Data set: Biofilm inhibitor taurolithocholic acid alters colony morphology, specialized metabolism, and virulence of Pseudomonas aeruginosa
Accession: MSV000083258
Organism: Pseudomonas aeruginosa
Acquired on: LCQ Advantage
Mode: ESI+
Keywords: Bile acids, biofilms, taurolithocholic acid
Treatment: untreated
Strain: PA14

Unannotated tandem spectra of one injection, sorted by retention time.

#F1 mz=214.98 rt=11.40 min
big peaks (>20%): 157.66,158.89,186.70,197.31
mid-size peaks (5-20%): 98.57,108.86,124.25,126.02,126.89,156.48,177.77,179.11,196.08,204.57,210.42,214.94
small peaks (<5%): 176.67,200.23

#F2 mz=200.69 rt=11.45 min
big peaks (>20%): 137.04,168.61,186.21
mid-size peaks (5-20%): 82.74,163.79,182.90

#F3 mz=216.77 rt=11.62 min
big peaks (>20%): 198.64
mid-size peaks (5-20%): 104.90,110.72,117.94,172.84,180.67,205.42,206.46
small peaks (<5%): 138.50,155.30,202.47

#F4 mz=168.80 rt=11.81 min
big peaks (>20%): 136.63,150.72,154.64,168.58
mid-size peaks (5-20%): 106.99,108.87,110.80,133.09,142.09,149.77,152.68,153.45
small peaks (<5%): 94.77

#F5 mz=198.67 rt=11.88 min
big peaks (>20%): 166.12,166.73,179.87,180.81,184.50
mid-size peaks (5-20%): 80.73,85.05,110.97,111.90,120.70,134.71,148.71,153.05,162.94,186.27

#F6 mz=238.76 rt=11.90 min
big peaks (>20%): 162.95
mid-size peaks (5-20%): 118.79,122.69,137.04,178.43,192.95,196.57,223.65
small peaks (<5%): 174.94,201.11,220.64,224.59

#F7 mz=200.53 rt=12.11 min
big peaks (>20%): 128.95,168.78,182.73,200.22,200.86
mid-size peaks (5-20%): 126.65,134.61,153.94,163.58,164.83,167.66,172.62,181.97,186.39,190.85

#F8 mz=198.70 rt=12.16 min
big peaks (>20%): 166.62,180.85,184.40
mid-size peaks (5-20%): 80.98,94.97,96.73,123.09,139.01,140.87,143.11,155.81,163.02,164.14,195.52,198.79
small peaks (<5%): 136.86

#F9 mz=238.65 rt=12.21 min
big peaks (>20%): 162.85,220.79
mid-size peaks (5-20%): 73.08,104.92,118.86,136.69,150.88,183.07,193.43,202.64,203.55
small peaks (<5%): 116.69

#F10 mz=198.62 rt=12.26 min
big peaks (>20%): 166.64,179.80,180.67,182.43,184.52,198.79
mid-size peaks (5-20%): 95.01,100.70,112.88,116.19,150.54,151.76,162.87,164.96,178.75,183.30,188.57
small peaks (<5%): 125.08

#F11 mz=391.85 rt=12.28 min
big peaks (>20%): 149.01,166.73,278.74
mid-size peaks (5-20%): 260.47,279.87
small peaks (<5%): 112.61,149.91,261.28,277.18

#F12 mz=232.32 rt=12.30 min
big peaks (>20%): 213.98,214.92
mid-size peaks (5-20%): 126.93,203.89,204.79
small peaks (<5%): 192.21

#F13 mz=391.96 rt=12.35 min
big peaks (>20%): 148.97,166.76,278.78
mid-size peaks (5-20%): 112.71,149.96,260.44,279.77
small peaks (<5%): 259.55

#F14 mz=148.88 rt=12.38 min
big peaks (>20%): 116.64,134.63
mid-size peaks (5-20%): 101.45,121.17,130.32,133.91,148.96
small peaks (<5%): 72.79

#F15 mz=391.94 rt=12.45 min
big peaks (>20%): 149.00,166.73,278.78
mid-size peaks (5-20%): 150.04,260.56
small peaks (<5%): 112.60,162.95,259.79,261.36,279.60

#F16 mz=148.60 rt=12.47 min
big peaks (>20%): 116.63,130.75,134.62,148.65
mid-size peaks (5-20%): 82.83,86.01,87.84,101.76,133.12,133.98,138.55

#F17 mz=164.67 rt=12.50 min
big peaks (>20%): 119.61,131.75,132.94,133.74,134.69,136.26,146.81,147.90,149.46,150.59,164.83
mid-size peaks (5-20%): 75.00,99.78,107.64,122.80,153.50
small peaks (<5%): 117.80

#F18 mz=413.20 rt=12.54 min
big peaks (>20%): 300.73,359.11,366.81,413.14
mid-size peaks (5-20%): 188.82,326.96,367.77,371.61,404.98
small peaks (<5%): 395.53

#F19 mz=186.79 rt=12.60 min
big peaks (>20%): 108.27,118.93,140.99,148.68,150.83,154.68,167.40,168.68,169.59,171.50,172.93,186.87
mid-size peaks (5-20%): 142.88,145.47,151.90,156.22,158.47

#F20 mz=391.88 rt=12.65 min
big peaks (>20%): 148.97,166.75,278.68
mid-size peaks (5-20%): 149.92,260.50,279.66
small peaks (<5%): 180.82

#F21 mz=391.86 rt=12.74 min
big peaks (>20%): 148.99,166.72,260.42,278.71
mid-size peaks (5-20%): 277.89
small peaks (<5%): 149.98,259.36,279.62

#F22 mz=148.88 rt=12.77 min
big peaks (>20%): 116.70,129.89,134.52
mid-size peaks (5-20%): 84.76,115.31,116.02,130.89,133.18
small peaks (<5%): 44.69

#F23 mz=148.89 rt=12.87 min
big peaks (>20%): 116.65,134.55
mid-size peaks (5-20%): 86.63,102.03,148.77
small peaks (<5%): 42.78,58.79,115.59,129.79

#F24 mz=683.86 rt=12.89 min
big peaks (>20%): 358.49,428.71
mid-size peaks (5-20%): 266.75,325.17,342.44,354.92,356.90,497.24,543.35,551.68
small peaks (<5%): 237.54,268.72,284.87,298.31,357.57

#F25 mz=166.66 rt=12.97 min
big peaks (>20%): 134.69,148.54,151.82,152.61
mid-size peaks (5-20%): 104.69,120.12,121.03,122.75,138.82
small peaks (<5%): 166.71

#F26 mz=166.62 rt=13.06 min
big peaks (>20%): 134.70,148.81,152.51,166.51
mid-size peaks (5-20%): 104.66,119.77,134.01
small peaks (<5%): 151.73

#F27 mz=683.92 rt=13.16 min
big peaks (>20%): 358.50,428.79
mid-size peaks (5-20%): 280.98,298.30,324.96,354.75,372.24
small peaks (<5%): 238.76,284.85,340.77,344.77,356.43,386.51,445.18,446.72

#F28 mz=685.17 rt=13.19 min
big peaks (>20%): 358.53,359.46,428.85,429.88
mid-size peaks (5-20%): 267.82,284.68,298.71,299.52,341.89,354.77,356.03,373.45,387.71,444.91,583.72
small peaks (<5%): 326.02,342.50,360.58,412.69,521.39

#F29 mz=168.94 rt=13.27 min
big peaks (>20%): 133.01,136.62,150.73,154.53
mid-size peaks (5-20%): 105.63,106.80,135.42,140.78,153.65
small peaks (<5%): 134.67

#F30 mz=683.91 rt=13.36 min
big peaks (>20%): 358.44,428.78
mid-size peaks (5-20%): 238.35,268.83,298.51,325.06,354.73,418.20
small peaks (<5%): 401.12,446.03
